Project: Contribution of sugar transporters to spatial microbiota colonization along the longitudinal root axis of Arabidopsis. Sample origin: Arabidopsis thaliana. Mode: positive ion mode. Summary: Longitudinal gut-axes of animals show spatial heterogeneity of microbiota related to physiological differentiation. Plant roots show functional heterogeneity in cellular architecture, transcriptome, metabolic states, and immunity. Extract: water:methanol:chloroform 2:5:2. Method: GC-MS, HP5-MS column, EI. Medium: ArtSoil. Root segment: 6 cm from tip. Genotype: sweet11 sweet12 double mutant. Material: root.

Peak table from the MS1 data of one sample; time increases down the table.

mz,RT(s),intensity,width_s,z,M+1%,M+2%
228.1,683,1.6e3,2,-,-,-
185.0,683,1.4e3,4,-,-,-
193.9,683,1.4e3,2,-,-,-
211.0,683,1.3e3,3,-,-,-
143.0,683,9.1e3,2,-,-,-
139.1,683,8.1e3,2,-,-,-
132.0,683,6.7e3,2,-,-,-
215.1,683,4.6e3,2,-,-,-
217.1,683,4.4e3,2,-,-,-
113.0,683,3.6e3,2,-,-,-
85.1,683,3.2e3,2,-,-,-
116.0,683,3.0e3,2,-,-,-
201.1,683,2.9e3,2,-,-,-
61.0,683,2.2e3,3,-,-,-
257.1,683,1.6e3,2,-,-,-
140.0,684,1.6e3,2,-,-,-
171.1,684,6.9e3,2,-,-,-
100.0,684,3.5e3,2,-,-,-
329.1,684,2.2e3,2,1,34,-
199.0,684,2.3e3,2,-,-,-
172.1,684,1.7e3,2,-,-,-
206.0,684,1.6e3,2,-,-,-
146.1,685,2.9e3,2,-,-,-
186.0,686,1.5e3,2,-,-,-
107.0,686,3.1e3,53,-,-,-
221.1,688,2.6e3,2,-,-,-
247.1,688,1.4e3,2,1,24,27
243.1,688,2.6e3,2,1,28,-
120.0,688,1.8e3,2,-,-,-
146.0,689,1.7e3,1,-,-,-
327.0,690,1.8e3,2,1,30,22
211.0,690,1.6e3,2,-,-,-
342.1,691,9.9e3,2,-,-,-
343.2,691,3.8e3,1,-,-,-
344.1,691,2.0e3,2,1,20,-
447.1,692,2.8e3,1,1,37,26
205.0,692,1.8e3,2,-,-,-
220.0,692,1.5e3,2,-,-,-
292.1,692,2.8e3,2,-,-,-
84.0,692,2.0e3,3,-,-,-
